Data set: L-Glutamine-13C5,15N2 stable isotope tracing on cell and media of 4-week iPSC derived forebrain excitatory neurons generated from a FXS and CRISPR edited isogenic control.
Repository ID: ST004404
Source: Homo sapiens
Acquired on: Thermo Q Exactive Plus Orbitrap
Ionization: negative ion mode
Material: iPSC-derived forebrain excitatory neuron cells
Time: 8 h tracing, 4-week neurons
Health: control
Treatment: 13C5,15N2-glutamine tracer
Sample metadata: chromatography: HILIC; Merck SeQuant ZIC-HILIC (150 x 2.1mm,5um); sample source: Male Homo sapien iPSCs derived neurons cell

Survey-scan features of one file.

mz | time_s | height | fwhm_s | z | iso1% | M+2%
191.019 | 374 | 5.9e5 | 11 | - | - | -
121.028 | 374 | 3.2e5 | 7 | - | - | -
162.959 | 374 | 1.8e5 | 27 | - | - | -
80.010 | 374 | 9.7e4 | 7 | - | - | -
133.065 | 374 | 9.0e4 | 6 | - | - | -
185.154 | 374 | 8.9e4 | 6 | - | - | -
106.980 | 379 | 4.4e5 | 63 | - | - | -
112.003 | 379 | 1.6e5 | 13 | - | - | -
339.200 | 379 | 1.3e5 | 74 | - | - | -
171.040 | 379 | 1.2e5 | 11 | - | - | -
79.956 | 379 | 1.2e5 | 26 | - | - | -
209.067 | 379 | 1.2e5 | 6 | - | - | -
116.927 | 379 | 1.1e5 | 17 | - | - | -
173.065 | 379 | 1.1e5 | 6 | - | - | -
148.070 | 379 | 1.0e5 | 9 | - | - | -
103.039 | 379 | 1.0e5 | 11 | - | - | -
162.055 | 379 | 9.1e4 | 16 | - | - | -
186.113 | 380 | 2.6e5 | 24 | - | - | -
186.067 | 380 | 2.4e5 | 7 | - | - | -
113.023 | 380 | 2.1e5 | 51 | - | - | -
215.057 | 380 | 1.6e5 | 20 | - | - | -
175.025 | 380 | 1.4e5 | 10 | - | - | -
204.077 | 380 | 1.3e5 | 6 | - | - | -
140.071 | 380 | 1.2e5 | 17 | - | - | -
225.078 | 380 | 1.0e5 | 4 | - | - | -
254.080 | 380 | 1.0e5 | 6 | - | - | -
234.063 | 380 | 9.7e4 | 4 | - | - | -
268.121 | 380 | 8.9e4 | 4 | - | - | -
173.957 | 382 | 2.6e5 | 32 | - | - | -
208.934 | 382 | 1.7e5 | 10 | - | - | -
174.954 | 382 | 1.4e5 | 17 | - | - | -
124.970 | 382 | 1.4e5 | 27 | - | - | -
237.124 | 382 | 4.9e5 | 72 | 1 | 15 | -
352.064 | 382 | 2.6e5 | 13 | 1 | 9 | 6
290.037 | 382 | 1.4e5 | 13 | - | - | -
121.028 | 383 | 3.1e5 | 6 | - | - | -
235.121 | 383 | 2.0e5 | 80 | 1 | 9 | -
265.148 | 383 | 1.7e5 | 55 | - | - | -
276.109 | 383 | 9.2e4 | 11 | - | - | -
262.029 | 383 | 9.1e4 | 10 | - | - | -
121.087 | 384 | 2.6e5 | 13 | - | - | -
152.001 | 384 | 1.3e5 | 17 | - | - | -
135.970 | 384 | 1.1e5 | 7 | - | - | -
90.970 | 384 | 1.0e5 | 10 | - | - | -
311.169 | 386 | 3.1e5 | 86 | - | - | -
255.133 | 386 | 2.9e5 | 13 | - | - | -
116.066 | 386 | 2.6e5 | 7 | - | - | -
117.068 | 386 | 2.4e5 | 11 | - | - | -
169.097 | 386 | 2.2e5 | 46 | - | - | -
100.984 | 386 | 2.1e5 | 33 | - | - | -
144.066 | 386 | 1.4e5 | 24 | - | - | -
93.027 | 386 | 1.1e5 | 10 | - | - | -
154.946 | 387 | 5.9e5 | 34 | - | - | -
116.075 | 387 | 2.0e5 | 10 | - | - | -
102.055 | 389 | 1.7e5 | 47 | - | - | -
133.059 | 390 | 8.1e5 | 10 | - | - | -
162.077 | 390 | 7.8e5 | 6 | - | - | -
212.094 | 390 | 7.4e5 | 9 | - | - | -
176.046 | 390 | 6.9e5 | 6 | - | - | -
94.028 | 390 | 6.9e5 | 10 | - | - | -
137.046 | 390 | 6.9e5 | 6 | - | - | -
127.050 | 390 | 6.6e5 | 11 | - | - | -
193.072 | 390 | 6.5e5 | 10 | - | - | -
211.073 | 390 | 6.2e5 | 9 | - | - | -
162.030 | 390 | 6.2e5 | 9 | - | - | -
177.041 | 390 | 6.0e5 | 9 | - | - | -
179.057 | 390 | 6.0e5 | 10 | - | - | -
97.003 | 390 | 5.3e5 | 9 | - | - | -
199.073 | 390 | 5.2e5 | 9 | - | - | -
229.084 | 390 | 5.0e5 | 8 | - | - | -
100.998 | 390 | 4.5e5 | 10 | - | - | -
153.030 | 390 | 4.5e5 | 10 | - | - | -
126.030 | 390 | 4.2e5 | 6 | - | - | -
94.040 | 390 | 4.1e5 | 10 | - | - | -
106.048 | 390 | 4.1e5 | 6 | - | - | -
172.070 | 390 | 4.0e5 | 10 | - | - | -
141.029 | 390 | 3.9e5 | 10 | - | - | -
213.078 | 390 | 3.7e5 | 9 | - | - | -
155.045 | 390 | 3.6e5 | 11 | - | - | -
147.055 | 390 | 3.5e5 | 11 | - | - | -
119.035 | 390 | 3.5e5 | 9 | - | - | -
168.041 | 390 | 3.5e5 | 10 | - | - | -
137.071 | 390 | 3.3e5 | 10 | - | - | -
141.066 | 390 | 3.3e5 | 29 | - | - | -
139.014 | 390 | 3.2e5 | 6 | - | - | -
121.003 | 390 | 3.2e5 | 4 | - | - | -
201.089 | 390 | 3.2e5 | 17 | - | - | -
174.041 | 390 | 3.2e5 | 6 | - | - | -
206.068 | 390 | 2.9e5 | 10 | - | - | -
124.014 | 390 | 2.8e5 | 4 | - | - | -
164.057 | 390 | 2.8e5 | 9 | - | - | -
164.065 | 390 | 2.8e5 | 10 | - | - | -
132.029 | 390 | 2.7e5 | 16 | - | - | -
152.082 | 390 | 2.6e5 | 9 | - | - | -
181.051 | 390 | 2.6e5 | 10 | - | - | -
180.041 | 390 | 2.5e5 | 10 | - | - | -
123.066 | 390 | 2.5e5 | 9 | - | - | -
92.013 | 390 | 2.4e5 | 7 | - | - | -
167.045 | 390 | 2.3e5 | 9 | - | - | -
194.056 | 390 | 2.2e5 | 24 | - | - | -
119.048 | 390 | 2.1e5 | 17 | - | - | -
151.070 | 390 | 2.0e5 | 10 | - | - | -
179.093 | 390 | 2.0e5 | 9 | - | - | -
283.095 | 390 | 1.9e5 | 6 | - | - | -
248.079 | 390 | 1.9e5 | 5 | - | - | -
211.062 | 390 | 1.9e5 | 6 | - | - | -
188.046 | 390 | 1.8e5 | 10 | - | - | -
120.032 | 390 | 1.8e5 | 9 | - | - | -
235.074 | 390 | 1.7e5 | 5 | - | - | -
244.120 | 390 | 1.7e5 | 7 | - | - | -
257.079 | 390 | 1.7e5 | 19 | - | - | -
232.120 | 390 | 1.6e5 | 6 | - | - | -
199.098 | 390 | 1.5e5 | 10 | - | - | -
103.029 | 390 | 1.5e5 | 19 | - | - | -
192.041 | 390 | 1.5e5 | 10 | - | - | -
270.100 | 390 | 1.4e5 | 7 | - | - | -
271.131 | 390 | 1.4e5 | 11 | - | - | -
280.132 | 390 | 1.4e5 | 7 | - | - | -
234.063 | 390 | 1.3e5 | 6 | - | - | -
298.106 | 390 | 1.3e5 | 10 | - | - | -
250.094 | 390 | 1.1e5 | 4 | - | - | -
228.100 | 390 | 1.1e5 | 6 | - | - | -
261.111 | 390 | 1.1e5 | 7 | - | - | -
273.075 | 390 | 1.0e5 | 4 | - | - | -
254.080 | 390 | 1.0e5 | 10 | - | - | -
258.111 | 390 | 1.0e5 | 4 | - | - | -
289.106 | 390 | 1.0e5 | 4 | - | - | -
253.084 | 392 | 3.8e5 | 7 | - | - | -
192.088 | 392 | 2.6e5 | 17 | - | - | -
278.116 | 392 | 2.3e5 | 6 | - | - | -
163.050 | 392 | 2.3e5 | 10 | - | - | -
250.085 | 392 | 1.7e5 | 14 | - | - | -
265.121 | 392 | 1.6e5 | 6 | - | - | -
297.111 | 392 | 1.4e5 | 9 | - | - | -
178.098 | 392 | 1.3e5 | 6 | - | - | -
246.063 | 392 | 1.2e5 | 4 | - | - | -
312.122 | 392 | 1.1e5 | 14 | - | - | -
293.127 | 392 | 1.1e5 | 6 | - | - | -
247.095 | 392 | 1.1e5 | 6 | - | - | -
262.085 | 392 | 1.1e5 | 6 | - | - | -
326.137 | 392 | 1.0e5 | 6 | - | - | -
226.092 | 392 | 9.6e4 | 7 | - | - | -
266.080 | 392 | 9.4e4 | 6 | - | - | -
310.106 | 392 | 9.3e4 | 11 | - | - | -
284.090 | 392 | 9.2e4 | 6 | - | - | -
224.069 | 392 | 9.2e4 | 4 | - | - | -
251.069 | 392 | 9.1e4 | 7 | - | - | -
323.138 | 392 | 8.9e4 | 10 | - | - | -
573.116 | 393 | 4.4e5 | 14 | 1 | 27 | 13
121.028 | 393 | 4.0e5 | 6 | - | - | -
291.156 | 393 | 3.2e5 | 10 | - | - | -
274.070 | 393 | 2.0e5 | 9 | - | - | -
286.054 | 393 | 1.8e5 | 13 | 2 | 28 | -
91.039 | 393 | 1.8e5 | 26 | - | - | -
152.001 | 393 | 1.4e5 | 6 | - | - | -
124.970 | 393 | 1.3e5 | 6 | - | - | -
405.116 | 397 | 4.7e5 | 11 | 1 | 19 | -
580.219 | 397 | 3.9e5 | 13 | 1 | 24 | -
378.097 | 397 | 1.7e5 | 12 | - | - | -
466.103 | 397 | 1.3e5 | 11 | 1 | 17 | -
685.247 | 398 | 2.2e5 | 10 | 1 | 34 | 9
113.034 | 399 | 8.2e5 | 10 | - | - | -
243.100 | 399 | 8.0e5 | 3 | - | - | -
135.019 | 399 | 7.9e5 | 6 | - | - | -
176.082 | 399 | 7.8e5 | 7 | - | - | -
255.100 | 399 | 7.5e5 | 3 | - | - | -
162.030 | 399 | 7.4e5 | 6 | - | - | -
176.057 | 399 | 7.3e5 | 6 | - | - | -
226.073 | 399 | 7.3e5 | 3 | - | - | -
182.046 | 399 | 7.2e5 | 7 | - | - | -
230.104 | 399 | 7.2e5 | 3 | - | - | -
98.035 | 399 | 7.0e5 | 6 | - | - | -
170.046 | 399 | 7.0e5 | 6 | - | - | -
177.041 | 399 | 7.0e5 | 6 | - | - | -
104.024 | 399 | 6.9e5 | 6 | - | - | -
212.057 | 399 | 6.9e5 | 9 | - | - | -
151.061 | 399 | 6.9e5 | 7 | - | - | -
185.046 | 399 | 6.7e5 | 7 | - | - | -
203.057 | 399 | 6.5e5 | 7 | - | - | -
239.105 | 399 | 6.5e5 | 3 | - | - | -
218.068 | 399 | 6.5e5 | 7 | - | - | -
241.084 | 399 | 6.5e5 | 3 | - | - | -
180.076 | 399 | 6.4e5 | 6 | - | - | -
115.029 | 399 | 6.3e5 | 7 | - | - | -
172.051 | 399 | 6.3e5 | 7 | - | - | -
149.035 | 399 | 6.1e5 | 7 | - | - | -
144.019 | 399 | 6.0e5 | 6 | - | - | -
224.094 | 399 | 6.0e5 | 3 | - | - | -
137.046 | 399 | 5.9e5 | 6 | - | - | -
229.084 | 399 | 5.9e5 | 3 | - | - | -
97.003 | 399 | 5.9e5 | 6 | - | - | -
215.093 | 399 | 5.8e5 | 7 | - | - | -
223.073 | 399 | 5.8e5 | 3 | - | - | -
232.084 | 399 | 5.8e5 | 3 | - | - | -
190.061 | 399 | 5.7e5 | 7 | - | - | -
240.089 | 399 | 5.6e5 | 3 | - | - | -
217.073 | 399 | 5.6e5 | 7 | - | - | -
189.041 | 399 | 5.5e5 | 7 | - | - | -
73.016 | 399 | 5.5e5 | 9 | - | - | -
242.105 | 399 | 5.4e5 | 3 | - | - | -
